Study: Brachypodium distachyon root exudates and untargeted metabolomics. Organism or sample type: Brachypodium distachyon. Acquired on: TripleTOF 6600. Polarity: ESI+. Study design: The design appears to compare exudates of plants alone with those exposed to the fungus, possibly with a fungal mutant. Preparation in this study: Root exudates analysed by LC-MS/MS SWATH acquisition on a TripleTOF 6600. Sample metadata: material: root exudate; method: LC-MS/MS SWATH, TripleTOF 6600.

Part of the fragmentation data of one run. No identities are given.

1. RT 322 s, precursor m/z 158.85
| m/z | rel. int. |
|---|---|
| 56.049 | 5 |
| 58.064 | 5 |
| 61.011 | 12 |
| 62.017 | 5 |
| 63.998 | 64 |
| 79.020 | 100 |
| 81.017 | 4 |
| 99.092 | 9 |
| 100.076 | 7 |
| 119.916 | 7 |

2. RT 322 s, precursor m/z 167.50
| m/z | rel. int. |
|---|---|
| 51.023 | 10 |
| 65.038 | 13 |
| 77.038 | 100 |
| 78.041 | 6 |
| 91.054 | 44 |
| 95.048 | 90 |
| 96.053 | 6 |
| 103.052 | 5 |
| 119.048 | 46 |
| 123.043 | 52 |

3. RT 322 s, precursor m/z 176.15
| m/z | rel. int. |
|---|---|
| 72.079 | 22 |
| 77.036 | 16 |
| 91.054 | 59 |
| 101.003 | 100 |
| 119.048 | 58 |
| 123.043 | 38 |
| 130.064 | 24 |
| 136.074 | 50 |
| 146.059 | 18 |
| 174.055 | 24 |

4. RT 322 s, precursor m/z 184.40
| m/z | rel. int. |
|---|---|
| 65.039 | 9 |
| 77.038 | 22 |
| 91.056 | 100 |
| 92.057 | 6 |
| 95.049 | 28 |
| 107.049 | 13 |
| 119.048 | 53 |
| 123.043 | 44 |
| 136.075 | 55 |
| 147.043 | 8 |

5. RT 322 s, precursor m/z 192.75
| m/z | rel. int. |
|---|---|
| 56.050 | 10 |
| 70.065 | 23 |
| 84.080 | 7 |
| 87.068 | 7 |
| 100.075 | 100 |
| 108.010 | 8 |
| 114.090 | 30 |
| 135.042 | 7 |
| 152.036 | 17 |
| 189.980 | 7 |

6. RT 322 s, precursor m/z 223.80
| m/z | rel. int. |
|---|---|
| 87.981 | 8 |
| 100.075 | 61 |
| 100.990 | 7 |
| 103.005 | 100 |
| 104.006 | 16 |
| 105.002 | 17 |
| 136.060 | 10 |
| 146.995 | 56 |
| 147.995 | 7 |
| 148.990 | 10 |

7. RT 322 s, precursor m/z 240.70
| m/z | rel. int. |
|---|---|
| 84.959 | 26 |
| 100.075 | 24 |
| 146.059 | 27 |
| 148.961 | 78 |
| 149.962 | 13 |
| 150.958 | 17 |
| 163.984 | 100 |
| 164.986 | 15 |
| 165.981 | 16 |
| 196.063 | 14 |

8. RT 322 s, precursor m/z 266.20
| m/z | rel. int. |
|---|---|
| 69.070 | 14 |
| 86.096 | 92 |
| 91.054 | 15 |
| 119.047 | 29 |
| 123.043 | 31 |
| 136.071 | 100 |
| 147.042 | 12 |
| 148.058 | 13 |
| 165.053 | 33 |
| 182.079 | 9 |

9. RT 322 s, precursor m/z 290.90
| m/z | rel. int. |
|---|---|
| 86.096 | 31 |
| 100.075 | 10 |
| 118.999 | 9 |
| 128.069 | 8 |
| 135.028 | 21 |
| 136.965 | 7 |
| 143.116 | 11 |
| 152.055 | 100 |
| 179.001 | 7 |
| 218.035 | 25 |

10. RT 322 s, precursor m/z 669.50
| m/z | rel. int. |
|---|---|
| 136.067 | 15 |
| 152.055 | 12 |
| 182.079 | 15 |
| 196.062 | 100 |
| 218.041 | 24 |
| 234.016 | 30 |
| 261.141 | 29 |
| 377.133 | 11 |
| 391.115 | 9 |
| 413.088 | 17 |

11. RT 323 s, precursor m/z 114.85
| m/z | rel. int. |
|---|---|
| 51.023 | 40 |
| 62.990 | 89 |
| 65.038 | 33 |
| 73.974 | 32 |
| 74.981 | 40 |
| 77.038 | 100 |
| 81.990 | 95 |
| 84.958 | 31 |
| 91.053 | 35 |
| 101.997 | 26 |

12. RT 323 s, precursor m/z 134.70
| m/z | rel. int. |
|---|---|
| 56.049 | 3 |
| 57.057 | 3 |
| 58.988 | 4 |
| 62.989 | 3 |
| 65.038 | 5 |
| 69.070 | 14 |
| 86.098 | 100 |
| 87.099 | 6 |
| 91.054 | 25 |
| 107.048 | 6 |
